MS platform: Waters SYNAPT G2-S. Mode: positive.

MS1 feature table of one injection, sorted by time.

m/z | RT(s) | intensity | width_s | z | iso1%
427.134 | 284 | 7.5e2 | 13 | 1 | 24
141.066 | 284 | 4.9e2 | 11 | - | -
158.116 | 284 | 3.8e2 | 6 | - | -
198.087 | 285 | 1.6e3 | 6 | - | -
213.098 | 285 | 1.5e3 | 5 | - | -
293.062 | 285 | 1.4e3 | 12 | - | -
276.143 | 285 | 5.1e2 | 9 | - | -
127.039 | 285 | 4.6e2 | 12 | - | -
136.076 | 285 | 4.3e2 | 17 | - | -
110.071 | 287 | 7.9e2 | 6 | - | -
327.010 | 287 | 5.0e2 | 5 | - | -
123.044 | 287 | 3.9e2 | 8 | - | -
113.024 | 287 | 3.9e2 | 4 | - | -
305.301 | 288 | 7.7e2 | 20 | - | -
148.003 | 288 | 6.8e2 | 4 | - | -
139.051 | 288 | 6.2e2 | 4 | - | -
334.336 | 288 | 4.9e2 | 3 | - | -
349.964 | 289 | 1.9e3 | 3 | - | -
190.024 | 289 | 1.3e3 | 4 | - | -
262.981 | 289 | 1.2e3 | 8 | - | -
333.018 | 289 | 9.8e2 | 5 | - | -
267.961 | 289 | 8.0e2 | 3 | - | -
233.051 | 289 | 6.8e2 | 5 | - | -
321.045 | 289 | 6.4e2 | 3 | - | -
251.136 | 289 | 6.1e2 | 5 | - | -
203.052 | 289 | 5.0e2 | 9 | - | -
187.956 | 289 | 5.0e2 | 3 | - | -
311.036 | 289 | 4.0e2 | 3 | - | -
226.045 | 290 | 2.1e3 | 5 | - | -
219.034 | 290 | 2.0e3 | 5 | - | -
344.984 | 290 | 2.0e3 | 8 | - | -
748.067 | 290 | 1.9e3 | 5 | - | -
120.966 | 290 | 1.9e3 | 6 | - | -
562.988 | 290 | 1.8e3 | 7 | - | -
321.114 | 290 | 1.5e3 | 7 | - | -
403.048 | 290 | 1.4e3 | 5 | - | -
480.986 | 290 | 1.4e3 | 5 | - | -
841.980 | 290 | 1.3e3 | 7 | - | -
759.976 | 290 | 1.3e3 | 7 | - | -
246.094 | 290 | 1.0e3 | 6 | - | -
181.007 | 290 | 9.2e2 | 6 | - | -
366.973 | 290 | 9.2e2 | 15 | - | -
242.050 | 290 | 9.1e2 | 5 | - | -
218.086 | 290 | 7.1e2 | 6 | - | -
755.000 | 290 | 7.1e2 | 7 | - | -
660.963 | 290 | 6.5e2 | 6 | - | -
777.989 | 290 | 5.6e2 | 5 | - | -
836.998 | 290 | 5.3e2 | 16 | - | -
456.963 | 291 | 8.3e2 | 7 | - | -
727.998 | 291 | 4.6e2 | 11 | - | -
808.997 | 292 | 1.9e3 | 6 | 1 | 37
752.507 | 292 | 9.7e2 | 5 | 2 | 54
734.052 | 292 | 9.2e2 | 7 | - | -
794.009 | 292 | 6.9e2 | 5 | - | -
652.058 | 292 | 6.8e2 | 7 | - | -
253.984 | 292 | 6.3e2 | 6 | - | -
570.047 | 293 | 1.9e3 | 9 | 1 | 23
793.509 | 293 | 1.9e3 | 6 | - | -
450.169 | 293 | 1.8e3 | 6 | - | -
428.187 | 293 | 1.5e3 | 7 | - | -
835.012 | 293 | 1.4e3 | 6 | 2 | 58
488.045 | 293 | 1.1e3 | 5 | - | -
636.156 | 293 | 1.0e3 | 6 | - | -
816.054 | 293 | 9.8e2 | 7 | - | -
472.151 | 293 | 6.9e2 | 6 | - | -
532.173 | 293 | 6.2e2 | 5 | - | -
764.032 | 293 | 4.5e2 | 11 | - | -
764.009 | 293 | 4.3e2 | 9 | - | -
761.513 | 294 | 1.3e3 | 6 | - | -
720.010 | 294 | 1.2e3 | 9 | 2 | 63
614.174 | 294 | 8.3e2 | 3 | - | -
800.974 | 294 | 4.6e2 | 12 | - | -
842.479 | 294 | 4.2e2 | 8 | - | -
256.066 | 294 | 3.8e2 | 9 | - | -
800.980 | 295 | 4.8e2 | 10 | 2 | 67
789.986 | 295 | 4.5e2 | 11 | - | -
818.963 | 295 | 3.9e2 | 12 | - | -
813.996 | 296 | 1.2e3 | 9 | 2 | 58
359.029 | 296 | 9.0e2 | 4 | - | -
799.012 | 296 | 5.2e2 | 9 | - | -
846.007 | 296 | 5.0e2 | 10 | - | -
195.023 | 298 | 1.1e3 | 4 | - | -
185.029 | 298 | 7.2e2 | 10 | - | -
830.986 | 298 | 4.9e2 | 11 | - | -
602.036 | 299 | 2.0e3 | 4 | - | -
584.026 | 299 | 1.5e3 | 4 | - | -
195.995 | 299 | 1.4e3 | 6 | - | -
274.026 | 299 | 1.3e3 | 4 | - | -
502.024 | 299 | 1.3e3 | 4 | - | -
748.034 | 299 | 1.2e3 | 4 | - | -
338.018 | 299 | 1.2e3 | 4 | - | -
666.030 | 299 | 1.2e3 | 4 | - | -
277.998 | 299 | 1.1e3 | 4 | - | -
636.973 | 299 | 9.3e2 | 10 | - | -
772.992 | 299 | 9.1e2 | 8 | - | -
606.008 | 299 | 9.0e2 | 4 | - | -
690.992 | 299 | 7.7e2 | 11 | - | -
810.009 | 299 | 6.9e2 | 12 | 2 | 68
649.989 | 299 | 6.0e2 | 9 | - | -
770.006 | 299 | 5.6e2 | 4 | - | -
567.987 | 299 | 5.3e2 | 6 | - | -
769.004 | 299 | 4.5e2 | 14 | - | -
754.990 | 299 | 4.4e2 | 10 | - | -
838.030 | 299 | 3.9e2 | 9 | - | -
192.024 | 300 | 2.1e3 | 4 | - | -
776.982 | 300 | 1.9e3 | 15 | 1 | 26
174.013 | 300 | 1.6e3 | 5 | - | -
650.040 | 300 | 1.1e3 | 7 | 1 | 61
688.013 | 300 | 9.3e2 | 4 | - | -
731.991 | 300 | 9.0e2 | 10 | - | -
684.039 | 300 | 8.7e2 | 6 | - | -
531.004 | 300 | 7.5e2 | 12 | - | -
814.045 | 300 | 7.4e2 | 8 | - | -
830.029 | 300 | 7.1e2 | 6 | - | -
301.037 | 300 | 7.1e2 | 7 | - | -
629.048 | 300 | 7.1e2 | 7 | - | -
840.012 | 300 | 6.8e2 | 7 | - | -
591.023 | 300 | 6.4e2 | 8 | - | -
450.975 | 300 | 6.3e2 | 6 | - | -
718.973 | 300 | 6.2e2 | 11 | - | -
590.992 | 300 | 5.8e2 | 16 | - | -
848.048 | 300 | 5.8e2 | 7 | - | -
263.073 | 300 | 5.2e2 | 8 | - | -
755.009 | 300 | 4.3e2 | 8 | - | -
331.122 | 300 | 4.3e2 | 7 | - | -
569.025 | 300 | 4.2e2 | 14 | - | -
779.021 | 300 | 4.1e2 | 5 | - | -
233.062 | 301 | 1.7e3 | 4 | - | -
374.961 | 301 | 1.3e3 | 7 | - | -
486.034 | 301 | 1.3e3 | 8 | 1 | 23
456.964 | 301 | 1.2e3 | 9 | - | -
732.041 | 301 | 1.1e3 | 6 | 1 | 56
383.039 | 301 | 9.1e2 | 6 | - | -
508.988 | 301 | 8.6e2 | 7 | - | -
448.998 | 301 | 8.6e2 | 8 | - | -
672.995 | 301 | 7.6e2 | 8 | - | -
331.038 | 301 | 7.5e2 | 5 | - | -
731.011 | 301 | 7.3e2 | 7 | - | -
546.053 | 301 | 6.4e2 | 6 | - | -
284.992 | 301 | 6.1e2 | 7 | - | -
814.039 | 301 | 5.9e2 | 9 | - | -
696.984 | 301 | 5.3e2 | 8 | - | -
547.043 | 301 | 4.9e2 | 8 | - | -
838.041 | 301 | 4.9e2 | 5 | - | -
797.026 | 301 | 4.7e2 | 4 | - | -
527.015 | 301 | 4.2e2 | 6 | - | -
711.053 | 301 | 4.1e2 | 8 | - | -
669.040 | 302 | 1.7e3 | 7 | 1 | 31
833.044 | 302 | 1.5e3 | 8 | 1 | 39
751.041 | 302 | 1.4e3 | 7 | 1 | 33
262.077 | 302 | 1.3e3 | 8 | - | -
269.073 | 302 | 1.1e3 | 12 | - | -
333.018 | 302 | 1.0e3 | 11 | - | -
568.037 | 302 | 8.8e2 | 8 | - | -
239.001 | 302 | 7.9e2 | 5 | - | -
649.007 | 302 | 7.7e2 | 5 | - | -
345.013 | 302 | 7.6e2 | 12 | - | -
813.012 | 302 | 7.0e2 | 5 | - | -
402.999 | 302 | 6.4e2 | 6 | - | -
201.025 | 302 | 6.4e2 | 6 | - | -
423.032 | 302 | 6.0e2 | 7 | - | -
837.031 | 302 | 5.6e2 | 6 | - | -
366.994 | 302 | 5.5e2 | 8 | - | -
613.005 | 302 | 5.2e2 | 11 | - | -
838.016 | 302 | 4.6e2 | 9 | - | -
171.013 | 302 | 4.5e2 | 14 | - | -
619.159 | 302 | 4.3e2 | 10 | - | -
199.007 | 302 | 4.0e2 | 7 | - | -
755.034 | 302 | 3.9e2 | 4 | 1 | 46
181.008 | 303 | 1.6e3 | 8 | - | -
404.030 | 303 | 1.4e3 | 9 | 1 | 25
315.003 | 303 | 1.1e3 | 5 | - | -
150.998 | 303 | 1.0e3 | 4 | - | -
218.051 | 303 | 8.6e2 | 6 | - | -
351.074 | 303 | 7.7e2 | 9 | - | -
321.000 | 303 | 6.6e2 | 5 | - | -
357.003 | 303 | 6.4e2 | 6 | - | -
159.998 | 303 | 5.8e2 | 10 | - | -
299.012 | 303 | 5.2e2 | 7 | - | -
693.002 | 303 | 4.2e2 | 4 | - | -
464.053 | 303 | 4.0e2 | 7 | - | -
433.119 | 303 | 3.9e2 | 8 | - | -
134.019 | 304 | 2.0e3 | 7 | - | -
411.161 | 304 | 1.8e3 | 7 | 1 | 25
248.097 | 304 | 8.9e2 | 10 | - | -
240.095 | 304 | 8.2e2 | 13 | - | -
162.998 | 304 | 7.6e2 | 8 | - | -
433.143 | 304 | 7.5e2 | 8 | - | -
206.040 | 304 | 7.0e2 | 4 | - | -
413.062 | 304 | 6.9e2 | 5 | - | -
361.072 | 304 | 6.7e2 | 11 | - | -
283.018 | 304 | 5.7e2 | 7 | - | -
158.018 | 304 | 5.6e2 | 7 | - | -
141.066 | 304 | 4.9e2 | 4 | - | -
329.116 | 304 | 4.9e2 | 8 | - | -
379.120 | 304 | 4.8e2 | 6 | - | -
364.988 | 304 | 4.6e2 | 6 | - | -
144.927 | 304 | 4.4e2 | 8 | - | -
251.136 | 305 | 1.7e3 | 9 | - | -
247.091 | 305 | 1.2e3 | 12 | - | -
